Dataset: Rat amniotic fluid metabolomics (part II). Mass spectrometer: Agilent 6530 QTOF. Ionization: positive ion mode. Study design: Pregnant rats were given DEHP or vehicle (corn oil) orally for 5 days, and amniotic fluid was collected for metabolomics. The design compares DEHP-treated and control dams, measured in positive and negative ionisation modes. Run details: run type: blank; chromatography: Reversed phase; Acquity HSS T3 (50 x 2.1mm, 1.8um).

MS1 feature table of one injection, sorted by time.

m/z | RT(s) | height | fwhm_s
324.150 | 1322 | 1.4e4 | 2
315.232 | 1322 | 1.3e4 | 3
189.620 | 1322 | 9.1e3 | 3
299.257 | 1322 | 9.1e3 | 3
326.144 | 1322 | 6.0e3 | 2
169.106 | 1322 | 5.9e3 | 3
375.253 | 1322 | 5.3e3 | 4
433.280 | 1322 | 5.1e3 | 4
177.096 | 1322 | 5.0e3 | 2
335.253 | 1322 | 4.8e3 | 5
293.210 | 1322 | 3.6e3 | 2
468.390 | 1323 | 2.3e4 | 4
451.363 | 1323 | 2.2e4 | 5
579.340 | 1323 | 8.9e3 | 3
489.320 | 1323 | 4.4e3 | 6
104.107 | 1323 | 2.2e4 | 3
512.416 | 1323 | 1.4e4 | 4
428.771 | 1323 | 1.0e4 | 2
281.645 | 1323 | 1.0e4 | 3
372.527 | 1323 | 9.0e3 | 2
504.824 | 1323 | 7.5e3 | 2
445.771 | 1323 | 4.1e3 | 2
287.634 | 1324 | 2.4e4 | 4
604.293 | 1324 | 2.2e4 | 4
550.304 | 1324 | 1.8e4 | 2
623.439 | 1324 | 1.7e4 | 2
289.632 | 1324 | 1.6e4 | 4
802.484 | 1324 | 1.2e4 | 2
547.800 | 1324 | 1.1e4 | 4
558.295 | 1324 | 1.1e4 | 4
287.133 | 1324 | 7.9e3 | 3
546.798 | 1324 | 7.8e3 | 4
832.969 | 1324 | 6.0e3 | 4
271.659 | 1324 | 5.7e3 | 3
801.478 | 1324 | 4.9e3 | 3
576.272 | 1324 | 4.1e3 | 2
533.344 | 1324 | 4.0e3 | 4
290.632 | 1324 | 3.8e3 | 6
806.462 | 1324 | 3.3e3 | 4
807.967 | 1324 | 1.5e4 | 3
806.963 | 1324 | 8.8e3 | 3
819.964 | 1325 | 8.4e3 | 4
818.961 | 1325 | 4.9e3 | 4
822.976 | 1325 | 2.1e4 | 3
560.299 | 1325 | 1.3e4 | 5
559.297 | 1325 | 9.3e3 | 5
834.976 | 1326 | 6.7e3 | 3
575.311 | 1326 | 5.2e3 | 4
556.440 | 1326 | 4.9e3 | 5
561.795 | 1326 | 4.4e3 | 5
572.300 | 1326 | 3.9e3 | 4
831.958 | 1326 | 3.7e3 | 4
590.322 | 1326 | 2.3e4 | 4
789.958 | 1326 | 1.5e4 | 3
801.966 | 1326 | 1.1e4 | 2
303.647 | 1326 | 1.1e4 | 5
300.633 | 1326 | 7.1e3 | 5
813.976 | 1326 | 6.7e3 | 4
500.276 | 1327 | 2.4e4 | 3
530.291 | 1327 | 2.3e4 | 2
605.423 | 1327 | 2.0e4 | 5
518.790 | 1327 | 1.8e4 | 2
258.623 | 1327 | 1.2e4 | 3
269.247 | 1327 | 6.2e3 | 4
973.624 | 1327 | 1.4e4 | 3
536.298 | 1327 | 1.4e4 | 6
270.625 | 1327 | 9.2e3 | 5
538.299 | 1327 | 6.4e3 | 5
282.625 | 1327 | 6.1e3 | 4
309.238 | 1327 | 5.1e3 | 4
795.964 | 1327 | 5.1e3 | 3
996.615 | 1327 | 4.0e3 | 4
534.798 | 1327 | 3.6e3 | 4
797.957 | 1327 | 3.4e3 | 4
506.290 | 1328 | 1.5e4 | 4
535.298 | 1328 | 9.3e3 | 4
766.972 | 1328 | 8.3e3 | 3
753.954 | 1328 | 7.6e3 | 3
649.451 | 1328 | 7.6e3 | 3
184.073 | 1328 | 6.2e3 | 4
783.964 | 1328 | 5.7e3 | 3
776.967 | 1328 | 4.6e3 | 3
782.966 | 1328 | 3.8e3 | 3
788.961 | 1328 | 3.8e3 | 4
779.475 | 1328 | 3.6e3 | 2
525.297 | 1328 | 1.3e4 | 3
524.800 | 1328 | 1.0e4 | 3
293.247 | 1328 | 7.5e3 | 2
796.964 | 1328 | 7.0e3 | 4
771.964 | 1328 | 6.8e3 | 3
599.438 | 1328 | 6.4e3 | 3
523.799 | 1328 | 5.1e3 | 3
275.135 | 1328 | 4.4e3 | 4
535.797 | 1328 | 4.4e3 | 4
422.770 | 1328 | 4.1e3 | 3
580.292 | 1329 | 2.4e4 | 4
276.634 | 1329 | 1.6e4 | 4
297.148 | 1329 | 1.5e4 | 4
240.099 | 1329 | 1.3e4 | 4
269.643 | 1329 | 8.5e3 | 4
534.300 | 1329 | 7.8e3 | 6
277.632 | 1329 | 7.5e3 | 4
296.149 | 1329 | 7.3e3 | 3
298.145 | 1329 | 6.4e3 | 4
598.268 | 1329 | 4.9e3 | 4
768.972 | 1329 | 4.5e3 | 2
665.441 | 1329 | 4.4e3 | 3
522.802 | 1329 | 4.0e3 | 4
356.527 | 1329 | 3.9e3 | 3
476.280 | 1329 | 3.9e3 | 3
538.802 | 1329 | 3.9e3 | 5
533.810 | 1329 | 3.7e3 | 2
454.293 | 1329 | 1.3e4 | 3
417.779 | 1329 | 1.2e4 | 4
333.241 | 1329 | 1.1e4 | 6
463.312 | 1329 | 6.8e3 | 2
592.328 | 1329 | 5.6e3 | 4
533.316 | 1329 | 5.2e3 | 3
507.326 | 1330 | 1.5e4 | 3
273.647 | 1330 | 1.3e4 | 5
283.262 | 1330 | 9.5e3 | 5
309.623 | 1330 | 7.5e3 | 6
246.625 | 1330 | 4.6e3 | 4
429.777 | 1330 | 4.5e3 | 4
323.255 | 1330 | 2.4e4 | 4
339.223 | 1330 | 7.4e3 | 4
576.283 | 1330 | 5.0e3 | 6
301.639 | 1330 | 4.7e3 | 4
551.353 | 1331 | 1.4e4 | 3
461.323 | 1331 | 8.7e3 | 5
307.232 | 1331 | 6.9e3 | 2
403.246 | 1331 | 5.6e3 | 4
168.983 | 1331 | 5.6e3 | 4
185.990 | 1331 | 3.7e3 | 5
480.337 | 1331 | 3.5e3 | 3
371.254 | 1331 | 3.5e3 | 3
116.986 | 1331 | 1.1e4 | 5
293.208 | 1331 | 7.5e3 | 2
182.984 | 1331 | 7.1e3 | 7
385.291 | 1331 | 4.2e3 | 5
167.013 | 1332 | 2.0e4 | 5
305.245 | 1332 | 1.6e4 | 4
186.981 | 1332 | 1.6e4 | 6
99.969 | 1332 | 1.5e4 | 6
595.381 | 1332 | 1.3e4 | 4
309.238 | 1332 | 1.3e4 | 3
331.229 | 1332 | 9.7e3 | 3
504.313 | 1332 | 7.7e3 | 4
168.982 | 1332 | 6.4e3 | 7
101.965 | 1332 | 5.9e3 | 6
158.012 | 1332 | 4.6e3 | 5
140.962 | 1332 | 4.3e3 | 3
277.214 | 1332 | 3.5e3 | 4
145.955 | 1332 | 1.7e4 | 6
140.995 | 1332 | 1.3e4 | 6
311.253 | 1332 | 1.3e4 | 4
427.250 | 1332 | 1.2e4 | 2
505.346 | 1332 | 1.1e4 | 3
485.324 | 1332 | 9.8e3 | 4
487.339 | 1332 | 9.7e3 | 3
387.254 | 1332 | 7.1e3 | 4
129.979 | 1332 | 6.5e3 | 5
459.310 | 1332 | 6.4e3 | 3
142.989 | 1332 | 5.6e3 | 6
341.251 | 1332 | 5.1e3 | 3
110.009 | 1332 | 4.7e3 | 6
97.970 | 1332 | 4.2e3 | 6
299.258 | 1332 | 3.5e3 | 3
489.336 | 1332 | 3.4e3 | 4
206.631 | 1332 | 3.3e3 | 4
639.406 | 1333 | 1.2e4 | 3
683.433 | 1333 | 1.0e4 | 3
355.280 | 1333 | 8.5e3 | 4
389.267 | 1333 | 5.3e3 | 4
586.308 | 1333 | 5.2e3 | 7
488.332 | 1333 | 3.7e3 | 4
526.302 | 1333 | 2.3e4 | 3
275.634 | 1333 | 1.8e4 | 3
592.337 | 1333 | 1.8e4 | 2
277.633 | 1333 | 1.3e4 | 3
269.646 | 1333 | 1.0e4 | 3
304.655 | 1333 | 1.0e4 | 2
298.146 | 1333 | 9.9e3 | 3
727.460 | 1333 | 8.6e3 | 3
552.819 | 1333 | 8.1e3 | 2
521.634 | 1333 | 7.4e3 | 3
775.473 | 1333 | 6.5e3 | 3
507.822 | 1333 | 5.5e3 | 2
269.151 | 1333 | 4.9e3 | 7
296.644 | 1333 | 4.2e3 | 3
416.773 | 1333 | 4.2e3 | 3
259.656 | 1333 | 3.6e3 | 7
771.965 | 1334 | 2.6e4 | 5
765.983 | 1334 | 1.8e4 | 2
770.965 | 1334 | 1.3e4 | 5
523.800 | 1334 | 1.1e4 | 3
773.466 | 1334 | 1.1e4 | 6
799.979 | 1334 | 7.2e3 | 2
797.474 | 1334 | 4.9e3 | 2
517.811 | 1334 | 4.6e3 | 7
